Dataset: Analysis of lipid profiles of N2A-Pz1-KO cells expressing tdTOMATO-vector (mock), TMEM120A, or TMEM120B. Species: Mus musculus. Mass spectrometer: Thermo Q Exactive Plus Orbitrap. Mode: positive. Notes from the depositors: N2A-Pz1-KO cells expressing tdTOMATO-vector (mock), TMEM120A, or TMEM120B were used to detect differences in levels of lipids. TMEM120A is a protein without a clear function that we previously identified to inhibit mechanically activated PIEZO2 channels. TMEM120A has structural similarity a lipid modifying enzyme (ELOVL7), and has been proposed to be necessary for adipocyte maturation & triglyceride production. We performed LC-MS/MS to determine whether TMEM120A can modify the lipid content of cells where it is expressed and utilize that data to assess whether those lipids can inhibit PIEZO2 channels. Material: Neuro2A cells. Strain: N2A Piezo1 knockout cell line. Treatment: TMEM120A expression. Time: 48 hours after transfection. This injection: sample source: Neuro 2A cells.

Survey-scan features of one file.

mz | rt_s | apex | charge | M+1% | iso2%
838.749 | 908 | 9.1e4 | - | - | -
311.258 | 908 | 8.4e4 | - | - | -
860.639 | 908 | 8.4e4 | - | - | -
631.564 | 908 | 4.9e5 | - | - | -
432.331 | 908 | 2.6e5 | - | - | -
682.597 | 908 | 1.3e5 | 1 | 49 | -
790.669 | 908 | 1.3e5 | - | - | -
744.670 | 908 | 1.1e5 | - | - | -
665.663 | 908 | 8.0e4 | - | - | -
695.637 | 909 | 5.7e5 | 1 | 19 | -
834.721 | 909 | 2.7e5 | - | - | -
568.529 | 909 | 2.3e5 | 1 | 39 | -
676.624 | 909 | 1.2e5 | - | - | -
630.628 | 909 | 9.2e4 | - | - | -
498.488 | 909 | 8.7e4 | - | - | -
682.634 | 909 | 5.2e5 | 1 | 41 | -
886.725 | 909 | 5.0e5 | - | - | -
657.585 | 909 | 2.2e5 | - | - | -
925.744 | 909 | 1.9e5 | - | - | -
621.580 | 909 | 1.7e5 | - | - | -
828.729 | 909 | 9.5e4 | - | - | -
888.731 | 909 | 9.1e4 | - | - | -
740.676 | 909 | 9.1e4 | 1 | 64 | -
680.479 | 909 | 8.8e4 | - | - | -
659.597 | 909 | 8.2e4 | - | - | -
752.712 | 909 | 7.8e4 | - | - | -
696.685 | 910 | 1.4e5 | 1 | 58 | -
826.712 | 910 | 1.3e5 | - | - | -
913.744 | 910 | 9.1e4 | - | - | -
564.607 | 910 | 8.9e4 | - | - | -
644.619 | 910 | 4.7e5 | 1 | 47 | -
618.545 | 910 | 3.0e5 | 1 | 47 | -
591.946 | 910 | 1.9e5 | - | - | -
674.577 | 910 | 1.0e5 | - | - | -
699.591 | 910 | 9.5e4 | - | - | -
642.639 | 910 | 8.7e4 | - | - | -
1099.614 | 911 | 2.2e5 | - | - | -
1116.641 | 911 | 8.9e4 | - | - | -
721.653 | 911 | 8.0e4 | - | - | -
798.681 | 911 | 5.4e5 | - | - | -
339.344 | 911 | 3.7e5 | - | - | -
594.545 | 911 | 2.3e5 | 1 | 44 | -
652.623 | 912 | 6.8e5 | 1 | 46 | -
593.634 | 912 | 1.9e5 | 1 | 45 | -
884.745 | 912 | 1.1e5 | - | - | -
614.607 | 913 | 2.6e5 | - | - | -
796.702 | 913 | 9.8e4 | - | - | -
694.754 | 913 | 9.8e4 | - | - | -
822.718 | 913 | 7.3e4 | - | - | -
644.561 | 913 | 1.9e5 | - | - | -
882.775 | 913 | 1.2e5 | 1 | 59 | -
636.665 | 913 | 7.6e4 | - | - | -
1035.781 | 913 | 7.4e4 | - | - | -
825.700 | 914 | 2.5e5 | - | - | -
799.684 | 914 | 2.5e5 | - | - | -
814.712 | 914 | 2.2e5 | - | - | -
597.581 | 914 | 2.0e5 | - | - | -
624.628 | 914 | 1.6e5 | - | - | -
841.767 | 914 | 8.6e4 | - | - | -
814.749 | 914 | 7.5e4 | - | - | -
648.461 | 914 | 5.3e5 | 1 | 27 | -
876.732 | 914 | 4.2e5 | - | - | -
564.988 | 914 | 1.6e5 | - | - | -
1100.618 | 914 | 1.5e5 | - | - | -
912.741 | 914 | 1.2e5 | - | - | -
615.611 | 914 | 1.1e5 | - | - | -
908.791 | 914 | 9.8e4 | - | - | -
579.571 | 914 | 7.3e4 | - | - | -
722.608 | 915 | 9.8e4 | - | - | -
720.649 | 915 | 1.5e5 | - | - | -
371.358 | 916 | 1.4e5 | - | - | -
824.697 | 916 | 4.4e5 | - | - | -
744.591 | 916 | 4.0e5 | 1 | 57 | -
588.607 | 916 | 2.3e5 | 1 | 44 | -
640.623 | 916 | 2.1e5 | 1 | 38 | -
923.727 | 916 | 1.9e5 | - | - | -
850.712 | 916 | 1.5e5 | - | - | -
841.732 | 916 | 1.3e5 | - | - | -
877.734 | 916 | 1.1e5 | - | - | -
786.717 | 916 | 1.0e5 | - | - | -
645.564 | 916 | 9.7e4 | - | - | -
894.775 | 916 | 8.5e4 | 1 | 72 | -
635.597 | 917 | 3.4e5 | 1 | 49 | -
678.675 | 917 | 2.4e5 | 1 | 45 | -
661.643 | 917 | 1.5e5 | - | - | -
740.712 | 917 | 1.2e5 | - | - | -
541.481 | 917 | 1.1e5 | - | - | -
661.595 | 917 | 1.1e5 | - | - | -
1034.777 | 917 | 8.5e4 | - | - | -
641.607 | 917 | 7.4e5 | - | - | -
702.638 | 917 | 2.6e5 | - | - | -
730.692 | 917 | 1.3e5 | 1 | 68 | -
948.741 | 917 | 9.2e4 | - | - | -
594.943 | 918 | 2.7e5 | - | - | -
840.728 | 918 | 2.2e5 | - | - | -
754.691 | 918 | 1.5e5 | 1 | 53 | -
815.716 | 918 | 9.6e4 | - | - | -
523.451 | 918 | 7.9e4 | - | - | -
632.560 | 918 | 7.1e5 | - | - | -
742.728 | 918 | 5.9e5 | - | - | -
